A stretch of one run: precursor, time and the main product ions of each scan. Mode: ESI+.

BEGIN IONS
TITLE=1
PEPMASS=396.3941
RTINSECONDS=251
59.0628 160
71.0882 14
101.0620 15
113.1310 10
149.0222 168
159.0125 17
182.8420 18
184.8568 53
192.8959 14
195.0357 704
201.0409 22
202.0497 17
210.9063 11
219.0537 21
237.0835 18
241.1778 42
252.9593 30
256.2647 95
259.1890 37
266.9999 14
268.9493 82
285.0132 19
295.0052 52
310.9963 158
329.0078 264
338.2836 18
338.3434 272
353.0408 72
355.2218 18
371.0561 999
371.2420 12
371.2673 11
371.3026 17
371.3222 67
379.2169 38
396.3972 41
END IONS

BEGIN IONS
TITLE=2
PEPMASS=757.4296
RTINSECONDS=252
59.0623 30
184.0706 41
371.0560 21
498.1444 15
521.1423 96
543.4783 36
543.5110 14
561.4896 176
578.4100 20
578.4455 33
578.5073 78
579.1466 23
594.1618 92
594.2118 17
612.1702 23
612.1967 21
626.1588 64
638.1469 25
638.3096 18
653.3717 13
656.1720 999
672.1439 13
679.1493 22
697.1636 13
698.1763 307
698.3410 11
698.3928 20
698.5364 13
757.4315 511
END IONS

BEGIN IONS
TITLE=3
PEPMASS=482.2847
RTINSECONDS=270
105.0701 23
177.0896 29
177.1088 13
240.2337 12
261.2567 9
268.2676 9
282.2861 13
283.1751 134
284.1435 39
288.2523 16
296.3256 10
298.1601 17
300.1737 23
303.3044 80
321.3167 120
337.2790 13
338.2171 8
338.2856 19
338.3427 819
341.2382 16
341.3105 8
362.1931 94
377.2141 91
378.2239 144
441.2923 42
447.4196 9
465.3792 45
467.2276 9
467.2578 65
480.7670 11
482.2851 999
END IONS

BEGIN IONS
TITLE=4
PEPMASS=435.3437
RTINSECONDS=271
153.0541 999
163.1114 182
165.0902 153
167.0703 142
177.0915 107
177.1270 112
179.1084 144
195.0363 233
209.1194 152
221.1538 135
225.1120 198
235.1318 147
249.1842 182
253.1431 200
263.1640 126
264.2676 231
265.1790 118
277.1807 157
281.1749 239
291.1973 130
291.2351 115
295.1918 402
305.2100 188
309.2088 384
310.3137 144
314.9901 200
319.2260 199
323.2249 344
337.2392 444
346.3443 205
351.2502 116
365.2719 354
373.3426 115
375.3262 145
379.2833 373
417.3391 444
END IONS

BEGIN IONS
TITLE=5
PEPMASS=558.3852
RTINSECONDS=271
153.0538 23
193.1185 17
195.0357 999
221.1536 17
249.1809 16
263.1666 16
263.2021 15
264.2690 16
267.1666 18
277.1831 28
281.1768 34
291.1994 19
295.1933 48
305.2146 28
309.2082 57
310.3170 27
314.9917 31
319.2654 15
323.2226 36
333.2395 18
337.2368 41
351.2567 34
361.2769 30
365.2704 52
373.3507 43
375.3301 20
379.2821 29
379.2992 30
417.3407 56
435.2319 37
435.2671 30
435.3491 457
435.3973 66
437.9820 41
502.2819 38
558.3871 102
END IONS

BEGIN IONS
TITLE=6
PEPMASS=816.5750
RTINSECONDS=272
184.0733 164
195.0359 35
196.0394 7
604.0352 6
615.1890 6
622.0460 9
673.4542 7
673.5320 199
798.5612 19
813.9911 6
816.5775 999
END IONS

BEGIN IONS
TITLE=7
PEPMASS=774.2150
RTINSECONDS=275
59.0626 45
159.0791 12
184.0732 106
185.0762 20
186.0803 8
211.0547 10
223.0517 78
239.0004 11
241.0622 48
271.2129 8
279.1159 22
287.0238 20
305.0364 16
335.1736 11
381.0617 10
433.0253 24
437.1287 22
493.1927 788
493.2684 18
493.3201 13
633.5213 13
672.1393 18
689.1503 13
696.1184 8
714.0756 9
714.1549 25
747.2075 67
756.1048 15
756.5529 73
774.2171 999
END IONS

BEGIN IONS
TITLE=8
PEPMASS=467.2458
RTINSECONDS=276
164.9846 12
179.0031 21
180.9814 15
194.9956 36
195.0377 12
196.9745 30
197.0121 25
198.9900 34
210.9907 27
213.0099 42
214.9856 64
217.0224 17
229.0030 108
230.9834 11
265.0748 25
279.0890 17
281.0682 31
295.0890 12
295.3029 18
297.0659 19
347.1513 11
352.2675 10
369.3394 92
370.2803 10
408.0443 20
409.2192 11
409.3297 961
426.2926 16
427.2528 672
427.3546 12
445.0272 18
467.2446 999
END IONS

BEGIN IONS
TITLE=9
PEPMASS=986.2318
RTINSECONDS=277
184.0739 76
598.1638 19
679.3633 37
742.5056 11
792.1986 579
824.5831 195
842.5932 999
986.2271 130
END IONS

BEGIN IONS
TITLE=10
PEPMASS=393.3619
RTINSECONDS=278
149.0231 151
150.0260 32
151.0293 17
167.0357 14
195.0376 18
199.1472 20
199.9705 12
200.9670 17
217.0172 24
250.9952 14
311.0154 11
313.3055 20
327.0022 11
368.1758 21
369.0432 23
369.1260 16
369.2000 13
369.2393 11
369.2673 11
369.3373 999
END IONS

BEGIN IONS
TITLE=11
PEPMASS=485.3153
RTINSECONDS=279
277.2876 25
295.3001 176
313.3094 38
313.3365 19
350.1534 16
351.2574 132
369.2688 202
369.3371 999
387.3472 502
393.3546 41
404.3043 15
404.3727 88
425.2977 61
485.3150 290
END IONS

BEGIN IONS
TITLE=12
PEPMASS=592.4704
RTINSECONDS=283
104.1082 33
160.0846 14
184.0737 43
195.0328 10
215.1436 25
216.1520 27
223.0517 145
224.0578 94
241.0649 28
242.0654 13
271.2066 19
272.2111 39
279.1154 90
280.1187 64
282.1304 16
297.1290 12
298.1291 25
335.1775 44
336.1835 66
371.0525 21
372.0593 52
397.0675 25
398.0643 57
413.3296 13
414.3289 38
431.3513 12
432.3414 29
453.1249 50
454.1277 156
509.1860 113
510.1879 590
564.4661 16
564.6443 13
566.2521 999
566.4578 603
592.4695 690
END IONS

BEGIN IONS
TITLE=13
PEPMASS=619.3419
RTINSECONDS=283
184.0730 192
223.0478 19
243.2237 13
253.2127 11
279.1136 22
280.1196 37
336.1816 15
377.0895 13
397.3853 290
411.3794 20
453.1093 11
453.1232 16
454.1251 30
509.1983 30
510.1930 189
566.2521 376
566.4629 177
566.4920 12
576.4377 43
576.4749 24
592.2974 24
592.4709 587
594.4549 999
END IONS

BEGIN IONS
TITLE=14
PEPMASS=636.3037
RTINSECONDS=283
147.1174 38
159.0805 30
175.0161 33
205.0432 44
215.1429 58
216.1465 50
223.0528 511
224.0562 246
241.0638 77
242.0675 40
243.1745 33
244.1789 24
244.9982 39
271.2067 83
272.2113 121
279.1155 308
280.1184 221
297.1278 64
298.1294 61
321.0321 59
322.0355 24
335.1810 41
336.1815 72
377.0939 32
378.0953 36
397.0624 109
398.0658 130
433.1569 142
434.1594 202
453.1242 303
454.1285 547
509.1890 349
510.1892 946
566.2540 160
621.3092 22
622.3132 999
END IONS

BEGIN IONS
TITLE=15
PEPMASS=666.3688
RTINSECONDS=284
184.0737 42
223.0522 10
271.2083 9
279.1166 14
335.1747 20
397.0608 8
433.1555 16
453.1234 27
454.1232 9
509.1851 97
510.1899 29
565.2509 50
619.3459 8
621.3120 693
622.3135 49
659.2662 291
659.3345 8
661.2712 80
661.5306 97
664.2719 7
666.3698 999
END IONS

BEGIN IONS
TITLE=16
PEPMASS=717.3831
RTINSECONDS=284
97.0770 31
184.0725 22
223.0515 30
271.2097 16
279.1120 17
335.1802 33
377.0981 12
397.0631 14
433.1607 36
453.1205 31
509.1835 103
509.2071 18
510.1920 23
565.2493 89
566.2527 13
621.3110 999
622.3311 20
659.2679 179
659.3283 13
661.2717 42
661.5267 62
666.3687 937
666.4974 15
717.3776 39
END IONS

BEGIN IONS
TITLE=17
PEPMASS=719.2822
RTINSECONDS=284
184.0737 38
223.0545 9
271.2030 10
335.1760 16
385.1118 11
433.1546 29
453.1178 16
509.1884 87
565.2288 10
565.2548 41
616.1726 10
616.2198 12
621.3138 684
622.3218 20
643.2783 9
659.2659 117
659.3217 17
661.2727 28
661.5279 41
666.3693 613
666.5011 8
677.2734 13
717.0306 9
717.2604 27
717.3177 9
717.3839 63
717.4321 10
717.5118 14
717.5474 14
719.2802 999
END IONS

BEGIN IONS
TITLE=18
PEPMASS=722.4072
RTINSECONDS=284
100.1130 41
101.1151 24
102.0927 23
184.0738 10
335.1776 12
403.1271 14
433.1512 12
509.1879 54
510.1913 14
565.2469 37
621.3142 496
622.3099 18
623.3254 20
643.2991 12
659.2573 48
659.2862 23
661.2604 14
661.5253 11
666.3707 311
677.2592 16
717.2651 17
717.3954 39
719.2802 985
719.3763 15
719.5651 28
722.4175 999
END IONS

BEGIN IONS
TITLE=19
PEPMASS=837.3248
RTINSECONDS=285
184.0729 10
217.0182 256
509.1909 17
565.2458 18
621.3093 233
641.2615 9
643.2933 757
659.2718 17
666.3720 79
717.5551 10
719.2817 259
719.4122 8
722.2218 9
722.2729 19
722.4159 421
722.5112 13
737.2853 15
834.7014 10
837.3218 999
END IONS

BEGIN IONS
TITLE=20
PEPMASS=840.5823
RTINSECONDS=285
184.0738 65
217.0187 206
509.1784 12
565.2424 13
621.3141 83
643.2962 999
646.2972 12
666.3729 29
719.2426 12
719.2838 116
721.4226 11
722.2623 13
722.4177 242
822.5657 29
834.6662 10
837.3243 920
837.5154 20
837.5535 88
837.8943 11
837.9473 11
840.5768 338
END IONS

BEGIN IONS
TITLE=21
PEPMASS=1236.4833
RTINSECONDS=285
184.0730 63
217.0182 39
614.2413 12
616.1752 432
621.3069 45
621.3325 15
623.3110 7
628.9997 10
629.0209 8
643.2936 562
645.2960 9
646.2746 8
646.3179 20
666.3700 28
719.2822 89
722.2412 15
722.4149 117
722.4706 8
722.5422 11
782.5735 7
822.5619 34
836.5474 9
837.3205 662
837.5090 12
837.5547 40
837.8984 7
840.1923 24
840.3329 61
840.4155 9
840.5790 448
1232.5474 15
1236.4811 999
END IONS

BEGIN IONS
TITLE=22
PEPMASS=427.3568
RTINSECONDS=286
57.0725 11
59.0632 17
137.0939 12
149.0238 174
149.0967 21
151.0759 17
163.1117 11
163.1496 12
165.0909 279
167.0332 13
175.0785 17
175.1115 19
177.0920 79
188.0881 16
189.0909 34
189.1291 19
191.1078 64
195.0425 14
203.1061 128
205.1249 55
217.1220 40
231.1383 46
232.9924 20
233.1549 14
245.1520 33
262.9781 12
275.1670 92
293.1761 78
301.2130 20
315.2308 12
345.2746 18
371.3047 18
409.3530 19
419.2226 12
419.3184 537
427.3592 999
END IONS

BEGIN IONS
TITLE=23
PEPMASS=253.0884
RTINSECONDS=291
59.0636 367
88.9377 18
116.9686 334
134.9786 26
152.9890 23
195.0364 999
253.0897 79
END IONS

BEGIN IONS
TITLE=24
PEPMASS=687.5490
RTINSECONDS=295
184.0728 157
409.3314 11
448.9947 24
626.4259 14
643.0172 11
643.2938 999
687.5455 257
END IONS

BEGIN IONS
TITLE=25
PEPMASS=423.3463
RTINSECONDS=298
57.0715 30
71.0862 40
149.0222 155
151.0742 95
165.0904 159
167.0684 28
177.0907 143
179.1062 58
183.1091 30
191.1076 51
195.0338 87
205.1237 49
219.1384 34
233.1576 41
237.1479 87
251.1640 61
265.1803 48
275.1657 99
279.1954 60
293.1721 38
293.2146 76
303.2315 29
307.2296 54
317.2477 28
321.2430 80
323.1249 37
333.0296 60
335.2556 29
355.2935 30
355.3030 40
373.3155 107
391.3200 85
405.3363 106
419.2583 61
419.3333 999
423.3463 732
END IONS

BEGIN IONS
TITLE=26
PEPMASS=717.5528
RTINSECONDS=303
184.0727 313
428.3895 241
429.3727 6
616.1777 11
618.1915 6
699.5370 9
699.5562 7
715.2852 10
717.5568 999
END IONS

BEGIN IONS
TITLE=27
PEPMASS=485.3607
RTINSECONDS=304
151.0760 15
165.0527 17
165.0908 22
193.0869 19
195.0360 12
203.1001 10
217.0235 12
217.1229 14
221.1178 12
231.1359 21
233.1494 15
233.2257 15
245.1523 10
269.0012 14
289.2911 88
291.1961 15
301.2176 11
305.2127 21
307.3007 149
316.1872 12
385.3426 15
399.3669 20
403.3614 18
409.3555 15
417.3753 62
427.3552 79
427.3751 16
428.3182 11
428.3703 50
443.9624 22
445.0226 54
445.1303 18
445.2535 27
445.3049 14
445.3694 999
485.3615 641
END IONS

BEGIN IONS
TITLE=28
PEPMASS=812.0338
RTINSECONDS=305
184.0729 272
357.8932 11
441.9873 99
515.9017 31
533.9124 15
549.9086 10
558.1679 21
559.1667 20
575.9588 34
616.1781 81
617.1801 380
618.0062 999
618.1832 812
657.5409 14
675.4219 13
675.5437 589
812.0370 301
END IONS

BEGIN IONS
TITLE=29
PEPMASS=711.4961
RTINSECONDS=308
59.0642 12
514.4605 219
608.4679 93
638.4511 306
651.1359 15
697.3478 11
697.5253 999
711.4958 189
END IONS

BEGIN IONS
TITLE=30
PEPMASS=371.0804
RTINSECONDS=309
116.9679 101
134.9783 13
152.9888 12
159.0145 20
161.0290 12
182.8394 11
184.8552 48
192.8966 15
195.0356 999
237.0816 11
252.9545 20
268.9502 103
286.9610 12
295.0027 23
310.9977 131
329.0078 267
353.0446 74
END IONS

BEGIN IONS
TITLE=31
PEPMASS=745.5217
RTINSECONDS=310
195.0362 21
329.0081 16
371.0551 101
713.4922 999
745.5181 217
END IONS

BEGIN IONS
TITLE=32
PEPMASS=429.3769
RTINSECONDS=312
137.0968 20
149.0956 20
159.0150 10
163.0765 9
163.1108 31
165.0900 606
173.1321 11
175.1117 9
177.0899 32
179.1054 17
189.1259 12
191.1051 35
192.8938 10
193.0207 11
193.0569 14
195.0350 291
201.1270 10
203.1405 9
205.1220 70
219.1396 14
233.1545 22
235.0765 20
235.1273 11
247.1672 10
268.9505 32
310.9957 36
317.2507 9
329.0098 70
347.2022 9
353.0407 20
359.2928 43
371.0548 507
373.3086 10
401.3420 13
411.3563 11
429.3728 999
END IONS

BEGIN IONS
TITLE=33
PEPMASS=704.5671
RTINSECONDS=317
184.0733 264
185.0764 115
186.0777 87
187.0820 14
381.2979 15
435.3443 9
467.3721 85
686.5737 6
702.3416 5
704.5692 999
END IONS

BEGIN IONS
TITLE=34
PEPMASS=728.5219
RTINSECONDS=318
184.0732 63
540.4772 321
664.4683 387
721.2628 11
723.5425 999
728.5226 246
END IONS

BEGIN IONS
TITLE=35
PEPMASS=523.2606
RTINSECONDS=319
59.0643 10
107.0502 19
131.0511 13
131.0865 35
141.0715 19
144.0568 20
145.0661 22
147.0800 15
159.0215 108
159.0803 479
169.0766 15
184.0749 33
185.0800 12
195.0369 23
215.0837 106
253.1224 59
271.1503 12
272.9794 6
314.9881 5
317.0142 5
329.1609 21
329.2519 9
333.0323 6
333.0400 6
338.9825 8
354.9800 59
397.0362 12
436.9806 27
440.9686 9
462.9617 7
463.2000 11
465.0902 9
488.2649 7
521.5828 7
523.2623 999
END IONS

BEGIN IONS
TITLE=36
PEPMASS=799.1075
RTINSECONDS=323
184.0729 28
217.0183 212
411.0481 364
429.0482 12
587.0535 139
605.0760 145
711.4964 999
781.0822 79
799.1076 69
END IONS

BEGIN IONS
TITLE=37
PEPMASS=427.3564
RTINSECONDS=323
142.0754 48
146.8737 221
165.0879 312
185.1173 220
201.1302 172
217.0190 239
232.9958 124
269.0062 266
427.3568 999
END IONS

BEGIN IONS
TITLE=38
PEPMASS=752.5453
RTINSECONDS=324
100.1129 13
184.0735 412
469.3659 42
615.1725 12
617.1863 19
653.4410 124
675.4263 141
675.5533 12
683.5547 25
701.4651 13
701.5621 999
752.5453 659
END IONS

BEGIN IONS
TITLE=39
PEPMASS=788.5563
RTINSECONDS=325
184.0740 149
185.0762 21
599.5062 90
653.4285 17
653.4615 11
675.4124 11
701.5648 68
728.2960 13
752.5508 82
754.5425 999
756.5516 383
771.5203 22
END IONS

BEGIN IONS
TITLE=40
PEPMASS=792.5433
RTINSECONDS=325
184.0732 109
185.0771 11
198.9714 16
310.3118 142
313.2727 23
385.2760 37
444.2214 11
577.5137 11
598.1655 113
599.5071 196
616.1769 56
616.5065 18
617.1809 11
647.5083 12
653.4465 13
675.4218 11
701.5604 69
733.4271 10
752.5149 25
752.5461 79
754.5373 999
754.6196 10
755.5418 34
756.1252 15
756.5514 386
771.5177 17
774.5474 11
788.5334 253
788.6093 242
END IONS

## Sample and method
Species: Mus musculus
Treatment: western diet (maternal)
Time: 10.5 months of age
Method: QTOF positive mode
Material: plasma
Project: Metabolomics Workbench ST000779 - GNPS - Lipidomics pilot project for mice exposure to bisphenol A and high fat diets
Keywords: Metabolomics Workbench, ST000779, MS analysis
